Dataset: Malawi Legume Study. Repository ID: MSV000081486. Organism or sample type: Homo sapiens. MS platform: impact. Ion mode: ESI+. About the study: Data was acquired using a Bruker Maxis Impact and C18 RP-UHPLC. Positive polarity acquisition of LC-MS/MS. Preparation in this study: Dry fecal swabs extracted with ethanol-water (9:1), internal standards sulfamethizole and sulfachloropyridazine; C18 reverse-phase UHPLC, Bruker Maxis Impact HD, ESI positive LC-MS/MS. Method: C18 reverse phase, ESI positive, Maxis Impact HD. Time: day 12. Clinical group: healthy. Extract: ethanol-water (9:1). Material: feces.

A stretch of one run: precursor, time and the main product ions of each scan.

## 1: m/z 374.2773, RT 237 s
strong (>30%): 355.263 356.269
medium (5-30%): 159.116 213.164 247.170 374.276
weak (<5%): 119.085 133.101 145.101 147.116 161.131 185.132 199.149 211.146 241.196 245.154 337.253 357.269

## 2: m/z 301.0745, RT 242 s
strong (>30%): 258.054 286.044
medium (5-30%): 90.998 163.016 168.002 186.014 186.133 188.986 231.142 247.092 248.149 267.064 271.161 281.142 285.312 287.043 291.172 299.128

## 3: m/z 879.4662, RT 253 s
strong (>30%): 507.239 631.317 879.463
medium (5-30%): 240.119 242.141 351.078 381.126 390.221 434.197 484.267 506.227 508.242 632.325 677.800 739.121 835.290 877.459 877.505

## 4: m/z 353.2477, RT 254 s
strong (>30%): 353.245
medium (5-30%): 143.084 159.118 194.106 196.123 199.149 213.162 227.142 235.149 245.157 246.164 257.102 268.061 285.176 322.178 322.681 335.225 348.013

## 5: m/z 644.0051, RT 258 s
strong (>30%): 644.007
medium (5-30%): 146.092 323.157 357.933 359.245 384.044 388.157 388.417 438.460 493.091 523.735 555.087 564.426 572.906 575.988 582.296 588.954 641.030

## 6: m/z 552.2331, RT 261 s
strong (>30%): 395.228 413.240 431.247 511.206 529.216 530.216
medium (5-30%): 136.923 212.202 288.899 348.762 396.233 449.249 457.488 493.191 498.310 512.197 513.200 531.209

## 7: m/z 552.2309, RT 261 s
strong (>30%): 413.238 493.194 511.204 529.217
medium (5-30%): 201.160 347.045 395.230 403.139 414.238 431.247 432.251 433.245 493.048 512.213 513.222 530.210 531.214 547.219

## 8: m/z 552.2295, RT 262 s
strong (>30%): 413.235 511.200 529.213 530.221
medium (5-30%): 161.132 216.997 317.072 339.260 395.223 396.232 397.228 414.238 431.245 493.194 494.201 512.198 531.208
weak (<5%): 164.871

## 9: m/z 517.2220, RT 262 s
strong (>30%): 142.938
medium (5-30%): 80.054 83.047 99.986 119.066 144.934 162.042 175.108 213.141 214.172 258.857 338.179 339.222 417.328 466.054 477.922 488.665 515.233

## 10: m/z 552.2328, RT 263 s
strong (>30%): 413.237 529.216 530.216
medium (5-30%): 201.163 395.229 414.239 431.255 432.252 493.193 494.207 511.207 512.211 513.201 529.139 531.220 532.228
weak (<5%): 396.229 512.138

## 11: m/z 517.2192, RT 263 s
strong (>30%): 142.939 517.217
medium (5-30%): 76.037 141.068 142.905 160.949 203.179 207.080 275.110 281.149 285.059 291.176 313.223 330.270 397.270 415.058 429.138 475.355

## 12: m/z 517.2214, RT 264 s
strong (>30%): 142.939 517.220
medium (5-30%): 144.935 149.132 165.007 213.128 214.886 233.151 299.077 401.319 406.463 414.103 437.289 438.264 455.508 497.095 497.762 514.363

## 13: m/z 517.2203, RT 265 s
strong (>30%): 142.939 517.219
medium (5-30%): 86.031 143.939 147.119 193.045 195.132 207.175 227.181 238.191 241.879 245.073 297.092 359.071 384.315 425.512 433.986 452.749

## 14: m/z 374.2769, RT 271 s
strong (>30%): 355.265
medium (5-30%): 145.100 159.116 185.132 213.166 239.179 245.153 247.167 337.252 356.267 374.277
weak (<5%): 147.116 161.131 173.133 199.149 246.159 254.201 273.182

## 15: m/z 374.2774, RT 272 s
strong (>30%): 355.263
medium (5-30%): 145.100 159.117 213.164 239.180 245.155 254.203 337.252 356.267 374.277
weak (<5%): 119.086 171.117 185.132 199.148 227.179 247.169 273.186 357.270

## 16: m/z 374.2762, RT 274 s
strong (>30%): 355.263 356.266
medium (5-30%): 145.101 159.118 199.148 213.163 239.180 245.154 254.202 337.252 374.276
weak (<5%): 171.117 185.133 227.144 227.180 255.209 273.184 357.271

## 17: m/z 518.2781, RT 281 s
strong (>30%): 413.236 449.258 467.267 495.262
medium (5-30%): 395.207 395.225 396.230 401.341 414.237 431.245 432.242 450.262 463.285 468.267 492.244 496.260 503.303 513.269

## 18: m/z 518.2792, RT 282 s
strong (>30%): 413.236 449.256 467.268 468.267 481.294
medium (5-30%): 301.142 401.346 414.236 415.247 431.247 432.249 446.834 449.299 450.239 464.286 477.279 495.260 496.264

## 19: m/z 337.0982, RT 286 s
strong (>30%): 111.067 127.054 163.110 168.846 211.942 216.999 222.073 228.913 238.150 258.912 269.120 272.150 273.144 275.982 279.109 288.154 292.913 301.069

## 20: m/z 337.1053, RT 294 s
strong (>30%): 337.105
medium (5-30%): 123.059 129.087 178.882 208.965 246.068 250.018 327.373
weak (<5%): 125.972 182.092 197.052 282.021 282.888 296.993 303.177 313.198 326.179 333.181

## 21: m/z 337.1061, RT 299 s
strong (>30%): 337.102
medium (5-30%): 163.024 204.962 271.042 276.125 308.094 315.008
weak (<5%): 155.013 161.130 199.094 252.228 264.959 295.232 307.384 309.007 331.208 335.029 335.225

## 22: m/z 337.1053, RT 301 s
strong (>30%): 337.103
medium (5-30%): 88.039 221.054 230.033 244.105 266.700 277.936 302.064 314.011 315.100 334.977 335.188
weak (<5%): 212.873 215.146 225.103 262.924 266.909 331.214

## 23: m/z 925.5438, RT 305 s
strong (>30%): 437.195
medium (5-30%): 146.058 241.004 277.951 322.073 347.352 367.229 370.076 434.849 438.197 439.210 758.311 802.870 812.158 821.027 833.970 922.012 923.023

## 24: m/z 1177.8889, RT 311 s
strong (>30%): 357.280
medium (5-30%): 358.283 375.290 785.592 786.594
weak (<5%): 339.270 359.286 376.293 787.600

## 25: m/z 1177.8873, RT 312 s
strong (>30%): 357.279 785.594
medium (5-30%): 358.282 375.291 786.596
weak (<5%): 195.138 215.180 247.167 339.269 359.287 376.293 787.592

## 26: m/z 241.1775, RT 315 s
strong (>30%): 241.180
medium (5-30%): 110.074 111.120 113.097 174.991 216.087 217.056 219.086 223.183 225.132
weak (<5%): 155.015

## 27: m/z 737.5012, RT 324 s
strong (>30%): 737.502
weak (<5%): 184.073 185.088 195.009 199.170 231.066 249.016 265.067 284.175 298.240 484.723 571.002 606.498 611.486 678.010 685.977 695.024 734.373

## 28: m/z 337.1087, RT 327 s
strong (>30%): 337.106
medium (5-30%): 89.058 124.074 127.052 130.089 137.007 169.124 211.101 240.907 258.032 295.023 330.247 335.214
weak (<5%): 237.089 263.973 277.180 312.180 331.215

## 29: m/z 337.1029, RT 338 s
strong (>30%): 337.107
medium (5-30%): 148.895 244.933 261.101 265.744 287.204 301.182 317.160 329.964 333.029 335.219
weak (<5%): 180.093 272.991 331.216

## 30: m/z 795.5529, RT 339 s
strong (>30%): 233.160 253.962 302.161 339.136 393.112 423.269 504.918 538.554 582.272 599.510 615.195 631.903 644.268 667.334 706.012 710.201 711.065 785.158

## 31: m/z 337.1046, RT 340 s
strong (>30%): 337.104
medium (5-30%): 119.092 217.916 280.755 284.096 335.193
weak (<5%): 86.004 89.060 114.957 252.893 262.021 293.960 306.911 321.074 321.223 325.382 331.229 335.223

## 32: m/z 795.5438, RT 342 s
strong (>30%): 795.547
weak (<5%): 80.940 129.102 140.067 233.055 261.329 373.220 428.970 522.854 530.767 533.480 553.001 553.945 562.664 643.160 702.756 708.048 714.966

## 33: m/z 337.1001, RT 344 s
strong (>30%): 337.103
medium (5-30%): 122.049 136.014 271.101 277.938 325.204 335.332
weak (<5%): 160.980 188.157 249.178 305.986 321.244 334.141 335.182 335.204

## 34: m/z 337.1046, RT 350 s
strong (>30%): 337.106
medium (5-30%): 151.075 178.971 201.997 242.949 243.987 245.082 249.184 263.199 267.874 276.100 289.916 306.044 308.893 324.116 330.183 331.215 335.214

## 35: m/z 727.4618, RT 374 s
strong (>30%): 727.462
medium (5-30%): 110.021 120.087 136.916 198.028 228.139 262.152 297.032 375.207 388.874 389.704 405.073 469.163 491.682 631.996 632.732 641.346 689.994

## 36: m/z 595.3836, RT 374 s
strong (>30%): 595.381
medium (5-30%): 137.132 138.055 166.060 170.091 262.120 297.074 303.159 310.931 321.947 357.068 368.969 451.314 509.271 529.082 533.302 544.611 562.345

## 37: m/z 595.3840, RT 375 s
strong (>30%): 595.384
medium (5-30%): 179.028 592.322
weak (<5%): 141.022 243.284 263.830 314.986 373.095 422.872 479.665 488.421 509.272 524.983 547.205 551.985 557.179 578.507 593.323

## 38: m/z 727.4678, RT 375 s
strong (>30%): 727.457
medium (5-30%): 147.045 159.006 163.000 175.104 184.082 199.091 201.110 291.011 326.161 349.027 392.802 434.999 493.849 522.693 658.407 669.974 724.637

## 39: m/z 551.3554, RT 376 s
strong (>30%): 551.357
medium (5-30%): 465.246
weak (<5%): 103.985 185.080 186.087 210.894 250.953 300.923 340.219 357.222 359.244 385.914 464.840 470.183 518.015 529.218 533.025 536.008

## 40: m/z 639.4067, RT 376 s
strong (>30%): 639.411
weak (<5%): 117.087 122.059 156.080 199.095 201.103 268.156 273.845 363.156 448.332 448.736 514.259 542.786 553.300 580.585 594.963 607.008 637.283

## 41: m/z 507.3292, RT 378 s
strong (>30%): 507.329
weak (<5%): 101.101 107.085 127.036 142.031 155.068 212.173 290.074 335.253 369.349 381.189 421.231 422.219 442.132 467.203 468.548 487.305 505.341

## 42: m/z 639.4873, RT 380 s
strong (>30%): 339.220 357.232 375.243 639.487
medium (5-30%): 321.211 340.223 358.232 376.248
weak (<5%): 341.227 343.212 345.243 377.243

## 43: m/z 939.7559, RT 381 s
strong (>30%): 339.221 357.232 639.488 640.492
medium (5-30%): 321.210 340.223 345.235 358.233 375.242 641.490
weak (<5%): 376.246 642.506 643.483

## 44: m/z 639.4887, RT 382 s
strong (>30%): 339.224 357.233 375.244 639.482
medium (5-30%): 213.094 321.213 337.104 340.214 358.236 373.735 376.248 399.234 595.262 595.396
weak (<5%): 186.082 217.004 508.888 545.564

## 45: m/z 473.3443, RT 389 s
strong (>30%): 473.344
medium (5-30%): 115.076 159.134 173.116 206.110 219.146 220.050 228.907 241.036 261.993 276.066 349.013 361.361 363.121 445.012 460.491 470.788 471.321

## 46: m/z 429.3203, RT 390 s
strong (>30%): 429.321
medium (5-30%): 97.025 129.076 165.088 186.083 263.111 269.078 272.158 309.215 343.000 358.233 360.943 383.310 389.772 399.135 407.056 407.162 423.064

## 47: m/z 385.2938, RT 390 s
strong (>30%): 385.293
medium (5-30%): 81.062 130.048 243.068 281.296 302.191 311.233 329.980 357.223 358.034 359.857 367.436 373.229
weak (<5%): 97.062 203.023 239.990 337.198 347.925

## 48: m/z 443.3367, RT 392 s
strong (>30%): 443.332
medium (5-30%): 81.066 95.049 122.072 122.106 137.099 165.092 187.146 193.154 217.186 243.210 302.262 316.912 345.386 393.384 411.363 423.367 441.362

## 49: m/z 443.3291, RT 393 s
strong (>30%): 443.336
medium (5-30%): 97.099 119.085 133.102 135.115 151.076 177.164 178.060 189.106 226.952 293.279 338.123 359.166 369.212 385.034 413.142 414.733 429.226

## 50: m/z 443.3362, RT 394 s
strong (>30%): 443.334
medium (5-30%): 106.070 111.080 147.115 162.131 173.058 184.061 209.079 268.209 296.024 312.132 339.222 370.358 384.190 399.242 409.014 410.035 431.495

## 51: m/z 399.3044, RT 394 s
strong (>30%): 399.305
medium (5-30%): 83.081 103.038 107.966 239.064 245.105 247.984 249.068 301.872 317.199 335.153 338.174 339.157 347.138 347.950 376.853 377.253 397.346

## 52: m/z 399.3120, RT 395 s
strong (>30%): 399.311
medium (5-30%): 92.938 115.962 116.997 133.969 139.019 147.118 151.150 184.071 298.079 317.214 320.083 332.953 335.966 336.137 343.225 369.235 380.759

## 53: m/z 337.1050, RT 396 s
strong (>30%): 337.103
medium (5-30%): 178.942 195.184 202.047 206.932 275.125 294.934 312.055
weak (<5%): 147.113 263.048 279.205 306.904 308.055 324.051 335.173

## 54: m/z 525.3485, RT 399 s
strong (>30%): 341.303 525.355
medium (5-30%): 89.041 106.047 154.946 155.008 174.096 222.913 242.041 295.200 339.288 341.186 357.298 421.276 454.836 473.817 491.234 507.769

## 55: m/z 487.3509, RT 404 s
strong (>30%): 81.081 150.973 162.113 216.979 271.986 299.107 313.274 314.275 337.206 339.215 342.306 353.290 379.164 393.000 400.811 421.826 484.366 485.227

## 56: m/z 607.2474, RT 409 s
strong (>30%): 519.247 547.232 607.255
medium (5-30%): 331.129 350.230 399.180 401.156 432.209 434.208 447.222 448.210 460.209 475.175 491.242 520.224 531.018 579.261 580.255

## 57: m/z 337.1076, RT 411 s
strong (>30%): 80.947 83.086 114.920 140.957 224.041 225.119 276.040 277.103 283.178

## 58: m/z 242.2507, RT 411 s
strong (>30%): 111.074 141.003 156.906 179.104 189.056 197.018 224.141

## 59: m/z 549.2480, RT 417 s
strong (>30%): 549.249
medium (5-30%): 156.928 195.023 208.889 319.204 361.164 391.200 405.205 406.203 413.134 419.190 434.212 447.226 449.229 462.287 521.257 522.243 546.483

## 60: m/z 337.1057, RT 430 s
strong (>30%): 337.105
medium (5-30%): 185.008 211.085
weak (<5%): 81.065 131.001 132.986 143.002 155.984 183.028 189.005 212.980 216.987 251.234 263.205 275.158 278.890 279.085 335.201

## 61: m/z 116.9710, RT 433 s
strong (>30%): 85.038 92.945 104.928 116.972

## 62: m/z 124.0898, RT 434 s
strong (>30%): 124.087
weak (<5%): 82.064 83.055 100.955

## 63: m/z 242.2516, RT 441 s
strong (>30%): 85.100 242.248
medium (5-30%): 76.063 107.085 125.062 198.222 224.241 225.112

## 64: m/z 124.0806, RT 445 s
strong (>30%): 107.061

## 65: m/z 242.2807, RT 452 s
strong (>30%): 85.102 107.073 115.006 123.116 159.060 163.146 198.899 224.238

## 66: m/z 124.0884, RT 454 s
strong (>30%): 124.087
medium (5-30%): 102.950

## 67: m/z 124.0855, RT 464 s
strong (>30%): 124.086
medium (5-30%): 107.059 116.973

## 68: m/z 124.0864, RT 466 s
strong (>30%): 124.086
weak (<5%): 83.060

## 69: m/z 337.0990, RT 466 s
strong (>30%): 337.099
medium (5-30%): 181.154 184.885 187.974 204.957 212.940 235.089 242.862 256.050 275.845 296.149 309.909 335.212 335.340

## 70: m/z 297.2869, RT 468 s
strong (>30%): 256.263
medium (5-30%): 83.088 239.264 257.267 267.308
weak (<5%): 89.060 93.071 143.088 158.961 251.906 252.852 256.221 259.211

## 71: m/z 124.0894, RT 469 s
strong (>30%): 124.087
weak (<5%): 107.059

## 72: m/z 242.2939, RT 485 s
strong (>30%): 133.112 165.061 174.082 184.886 202.094 213.081

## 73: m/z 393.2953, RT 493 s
strong (>30%): 149.023 393.296
medium (5-30%): 90.976 113.129 120.992 150.026 160.890 167.033 169.016 184.071 209.068 226.951 239.009 244.848 279.163 322.905 325.941 369.355

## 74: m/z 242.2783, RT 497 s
strong (>30%): 113.129 128.955 184.878 233.896
